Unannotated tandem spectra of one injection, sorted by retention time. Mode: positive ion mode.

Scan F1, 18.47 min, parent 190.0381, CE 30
strong (>30%): 84.960
medium (5-30%): 57.071 59.050 62.991 90.018 95.017 100.113 102.971 109.032 125.986 126.926 143.997 175.116
weak (<5%): 53.017 81.001 144.101 148.113 151.078

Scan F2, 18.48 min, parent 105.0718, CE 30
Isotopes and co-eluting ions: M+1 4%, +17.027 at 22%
strong (>30%): 60.082 73.046 91.057
medium (5-30%): 58.066
weak (<5%): 61.085 72.050 90.060

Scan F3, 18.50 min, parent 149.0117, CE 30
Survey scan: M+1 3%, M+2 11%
strong (>30%): 84.961
medium (5-30%): 57.178 71.803 92.145 93.649 97.984 122.358 124.668

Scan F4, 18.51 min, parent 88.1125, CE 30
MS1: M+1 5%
strong (>30%): 55.055 70.066
medium (5-30%): 56.059 60.082 72.999
weak (<5%): 53.039 59.050 69.071

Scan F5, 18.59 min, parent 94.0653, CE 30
strong (>30%): 94.066
weak (<5%): 67.055 71.123

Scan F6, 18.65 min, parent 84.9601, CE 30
strong (>30%): 56.050 84.960
medium (5-30%): 56.965 71.952
weak (<5%): 55.055 67.055 68.025 70.981

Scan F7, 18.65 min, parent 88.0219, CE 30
strong (>30%): 55.055 70.066
medium (5-30%): 56.059 69.071 72.999
weak (<5%): 53.039 59.050 60.082

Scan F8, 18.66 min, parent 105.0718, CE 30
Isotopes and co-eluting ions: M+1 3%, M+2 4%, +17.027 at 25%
strong (>30%): 60.082 73.046 91.057
medium (5-30%): 58.066
weak (<5%): 53.040 61.085 72.050 87.045 90.060 95.043

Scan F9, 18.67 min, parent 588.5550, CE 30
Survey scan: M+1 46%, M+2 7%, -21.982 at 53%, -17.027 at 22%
strong (>30%): 199.045 347.281 363.276 403.344 419.340
medium (5-30%): 225.202 255.108 257.141 348.279 420.343 545.553

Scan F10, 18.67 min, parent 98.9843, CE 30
strong (>30%): 98.984
weak (<5%): 55.055 58.030 69.034 70.066 71.050 72.962 83.086

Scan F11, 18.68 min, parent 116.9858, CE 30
strong (>30%): 84.960
medium (5-30%): 70.066
weak (<5%): 72.045 88.076 102.971

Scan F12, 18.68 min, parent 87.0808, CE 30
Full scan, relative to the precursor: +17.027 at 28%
strong (>30%): 55.055 87.081
medium (5-30%): 69.071 70.066
weak (<5%): 53.039 56.050 59.050 72.999

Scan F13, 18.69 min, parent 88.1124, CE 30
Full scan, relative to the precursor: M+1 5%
strong (>30%): 55.055 70.066
medium (5-30%): 56.059 60.082 72.999
weak (<5%): 53.039 68.050 69.071 71.069 72.045

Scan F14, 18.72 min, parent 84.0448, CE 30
strong (>30%): 84.045
medium (5-30%): 55.055 56.050
weak (<5%): 56.966 71.952

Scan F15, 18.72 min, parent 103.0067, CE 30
strong (>30%): 58.066 74.097
medium (5-30%): 57.071 60.082 72.082 84.960 87.069
weak (<5%): 71.050 75.100 90.060

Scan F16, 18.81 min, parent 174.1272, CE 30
strong (>30%): 72.938 88.022 98.960 113.964 130.033 141.958 174.129
medium (5-30%): 56.943 88.933 89.941 90.948 97.970 104.963 114.964 127.980 130.967 131.975 142.950 148.977 159.013 159.970 160.961

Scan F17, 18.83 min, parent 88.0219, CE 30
strong (>30%): 55.055 70.066
medium (5-30%): 56.050 60.082 69.071 72.999
weak (<5%): 59.050 61.012

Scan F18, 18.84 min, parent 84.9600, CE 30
strong (>30%): 56.050 84.960
medium (5-30%): 56.966 68.025 71.952
weak (<5%): 72.956

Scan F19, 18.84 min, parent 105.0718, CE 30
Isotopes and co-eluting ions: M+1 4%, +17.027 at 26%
strong (>30%): 60.082 73.047 91.057
medium (5-30%): 58.066 72.050 90.060 105.071
weak (<5%): 53.039 59.031

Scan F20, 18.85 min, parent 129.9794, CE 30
strong (>30%): 84.045
medium (5-30%): 86.007 102.969 116.973
weak (<5%): 54.948 56.050 57.071 58.996 61.040 70.066 72.957 74.098 86.973

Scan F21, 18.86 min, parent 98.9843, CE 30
strong (>30%): 98.984
weak (<5%): 55.055 70.066 71.050 80.974 83.086

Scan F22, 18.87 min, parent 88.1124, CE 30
strong (>30%): 70.066
medium (5-30%): 55.055 56.051 72.999
weak (<5%): 60.082 68.050 69.071 72.045

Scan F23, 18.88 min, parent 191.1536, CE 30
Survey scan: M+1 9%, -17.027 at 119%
strong (>30%): 145.967 191.153
medium (5-30%): 57.071 59.050 127.957 148.113 159.981 163.977
weak (<5%): 67.935 83.931 84.960 93.037 102.949 113.964 115.967 119.951 126.926 128.951 135.083 144.958 146.962 177.957

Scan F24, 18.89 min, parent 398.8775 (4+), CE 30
strong (>30%): 140.143
medium (5-30%): 111.044 139.907 141.147 448.420 485.123 508.244 545.988 601.554 602.058 609.111 658.122 950.837 1062.954 1063.973 1175.074 1176.068
weak (<5%): 131.622 144.752 151.929 214.505 248.377

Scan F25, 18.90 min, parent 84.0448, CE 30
strong (>30%): 84.045
medium (5-30%): 55.055 56.051
weak (<5%): 56.965 68.025 71.953

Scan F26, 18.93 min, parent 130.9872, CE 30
strong (>30%): 84.045 86.097 117.946
medium (5-30%): 54.948 55.946 58.066 70.943 85.048 86.973 88.953 99.936 100.113 102.969 116.948

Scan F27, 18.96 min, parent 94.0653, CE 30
strong (>30%): 94.066
weak (<5%): 56.891 61.029 62.930 67.055 71.886

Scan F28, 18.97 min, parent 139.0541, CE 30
strong (>30%): 62.930 112.966 125.039

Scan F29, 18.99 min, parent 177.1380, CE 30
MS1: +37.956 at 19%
strong (>30%): 84.960 100.959 177.140
medium (5-30%): 88.022 90.018 102.971 114.957 115.965 116.952 117.959 118.968 119.975 131.036 132.028 134.097 134.963 143.998 144.948 145.955 149.023 162.959 163.966

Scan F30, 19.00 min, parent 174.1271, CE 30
strong (>30%): 72.938 88.022 113.964 130.033 141.958 174.129
medium (5-30%): 56.943 90.948 97.970 98.960 104.964 114.964 127.980 130.967 131.975 142.950 145.990 148.977 159.013 159.970
weak (<5%): 88.933 99.949

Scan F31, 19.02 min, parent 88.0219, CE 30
strong (>30%): 70.066
medium (5-30%): 55.055 56.050 72.999
weak (<5%): 60.082 68.050 69.071

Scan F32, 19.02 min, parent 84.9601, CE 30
strong (>30%): 56.050 84.960
medium (5-30%): 56.966 71.953
weak (<5%): 68.025

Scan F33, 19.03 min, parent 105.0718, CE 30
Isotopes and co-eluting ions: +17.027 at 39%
strong (>30%): 73.047 91.057
medium (5-30%): 58.066 60.082 67.932 72.938 90.060

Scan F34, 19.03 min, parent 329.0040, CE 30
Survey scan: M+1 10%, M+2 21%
strong (>30%): 98.984
medium (5-30%): 174.992
weak (<5%): 71.284 176.990

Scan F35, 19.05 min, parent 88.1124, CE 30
strong (>30%): 70.066
medium (5-30%): 56.050 72.999
weak (<5%): 55.055 60.082 61.012 68.050 69.071 71.069 72.045

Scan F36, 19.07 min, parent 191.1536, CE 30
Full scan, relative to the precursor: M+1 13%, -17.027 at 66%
strong (>30%): 145.967 191.153
medium (5-30%): 59.050 127.957 148.113 163.978
weak (<5%): 57.071 67.935 83.931 84.960 93.037 101.941 102.949 113.964 119.951 128.951 131.975 135.083 144.958 149.116 159.983 177.956

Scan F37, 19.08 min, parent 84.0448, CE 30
strong (>30%): 84.045
medium (5-30%): 56.051
weak (<5%): 55.055 56.966 71.953

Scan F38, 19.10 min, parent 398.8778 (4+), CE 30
strong (>30%): 140.143
medium (5-30%): 141.147 545.492 546.000 601.554 602.058 602.563 657.610 658.122 950.837 1062.950 1063.973 1175.074
weak (<5%): 129.055 169.532 210.634 420.679 536.011 564.613 613.670 951.839 1177.101

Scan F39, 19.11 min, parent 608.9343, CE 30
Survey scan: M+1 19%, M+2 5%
strong (>30%): 152.057
medium (5-30%): 97.029 383.923 407.845 462.875 463.886
weak (<5%): 71.941 136.062 151.048 330.850 480.894

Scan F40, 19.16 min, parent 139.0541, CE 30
strong (>30%): 62.930 72.957 103.050 122.061

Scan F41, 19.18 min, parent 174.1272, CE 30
strong (>30%): 72.938 88.022 113.964 130.032 141.958 174.129
medium (5-30%): 88.933 90.948 97.969 98.960 104.964 114.964 127.980 130.967 131.975 159.013 159.970
weak (<5%): 56.943 89.941 132.081 145.990 148.977

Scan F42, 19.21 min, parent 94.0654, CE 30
strong (>30%): 94.066
weak (<5%): 53.039 62.930 67.055

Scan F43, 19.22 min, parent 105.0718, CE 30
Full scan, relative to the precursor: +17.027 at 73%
strong (>30%): 60.082 72.938 73.046 90.948 91.057
medium (5-30%): 53.039 55.935 58.066 86.953 100.116

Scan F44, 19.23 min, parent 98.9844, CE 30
strong (>30%): 98.984
weak (<5%): 70.066 71.050 83.086

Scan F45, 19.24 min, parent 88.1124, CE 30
strong (>30%): 70.066
medium (5-30%): 56.051 72.999
weak (<5%): 71.069

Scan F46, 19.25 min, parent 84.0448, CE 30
strong (>30%): 84.045
medium (5-30%): 56.051
weak (<5%): 53.003 55.055 56.966 71.953

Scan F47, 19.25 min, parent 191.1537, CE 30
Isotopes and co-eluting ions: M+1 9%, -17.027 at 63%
strong (>30%): 145.967 191.156
medium (5-30%): 57.071 59.050 93.037 127.957 128.951 148.113 163.977 177.956
weak (<5%): 67.935 83.931 95.017 113.964 115.967 119.951 131.975 135.083 144.958 146.962 159.983 181.989

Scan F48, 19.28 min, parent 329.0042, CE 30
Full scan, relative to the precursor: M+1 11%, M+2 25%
strong (>30%): 98.984
medium (5-30%): 174.992
weak (<5%): 70.958 176.990

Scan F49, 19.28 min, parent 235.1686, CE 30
strong (>30%): 235.169
medium (5-30%): 57.071 86.097 179.106
weak (<5%): 58.066 190.122 221.999

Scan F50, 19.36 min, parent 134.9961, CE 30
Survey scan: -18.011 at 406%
strong (>30%): 84.960
medium (5-30%): 53.039 58.944 91.941 102.971 104.949 107.050 129.049

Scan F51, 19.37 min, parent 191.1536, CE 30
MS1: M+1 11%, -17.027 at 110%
strong (>30%): 127.956 145.967 163.977 191.153
medium (5-30%): 57.071 59.050 67.935 83.931 93.037 116.963 119.951 128.950 132.958 144.958 148.113 159.983 177.956
weak (<5%): 72.938 90.948 102.949 118.942 135.083

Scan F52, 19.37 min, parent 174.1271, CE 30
strong (>30%): 72.938 88.022 113.964 130.032 141.958 159.013 174.129
medium (5-30%): 56.943 88.933 89.940 90.948 97.970 98.960 104.964 114.965 127.980 130.967 131.975 148.977 159.970 161.009
weak (<5%): 99.949

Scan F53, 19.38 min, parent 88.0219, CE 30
strong (>30%): 70.066
medium (5-30%): 72.999
weak (<5%): 56.051 68.050

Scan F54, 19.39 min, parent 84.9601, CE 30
strong (>30%): 56.050 84.960
medium (5-30%): 56.966 71.953
weak (<5%): 67.055 68.025

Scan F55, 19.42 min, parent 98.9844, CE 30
strong (>30%): 98.984
weak (<5%): 55.055 70.066 71.050 82.029 83.086

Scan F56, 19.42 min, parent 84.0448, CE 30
strong (>30%): 84.045
medium (5-30%): 56.051
weak (<5%): 53.003 55.055 71.952

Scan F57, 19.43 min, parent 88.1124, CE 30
strong (>30%): 70.066
medium (5-30%): 72.999
weak (<5%): 56.050 68.050

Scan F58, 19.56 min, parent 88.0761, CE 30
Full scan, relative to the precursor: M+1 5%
strong (>30%): 88.076
medium (5-30%): 70.066
weak (<5%): 56.050 68.050 72.999

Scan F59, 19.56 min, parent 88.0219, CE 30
strong (>30%): 70.066
medium (5-30%): 72.999
weak (<5%): 56.051

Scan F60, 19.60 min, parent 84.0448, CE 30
strong (>30%): 84.045
medium (5-30%): 56.050
weak (<5%): 55.055 69.966 71.952

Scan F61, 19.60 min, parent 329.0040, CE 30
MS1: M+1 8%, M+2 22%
strong (>30%): 98.984
medium (5-30%): 174.992
weak (<5%): 176.990

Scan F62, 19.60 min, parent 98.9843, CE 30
strong (>30%): 98.984
weak (<5%): 55.055 56.050 70.066 71.050 80.974 83.086

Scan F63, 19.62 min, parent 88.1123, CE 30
strong (>30%): 70.066
medium (5-30%): 56.050 72.999
weak (<5%): 72.045

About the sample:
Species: Homo sapiens
Instrument: Agilent 6545 QTOF
Strain: MDA-MB-231
Material: breast cancer cells
Genotype: control (empty vector)
Extract: 80% methanol
This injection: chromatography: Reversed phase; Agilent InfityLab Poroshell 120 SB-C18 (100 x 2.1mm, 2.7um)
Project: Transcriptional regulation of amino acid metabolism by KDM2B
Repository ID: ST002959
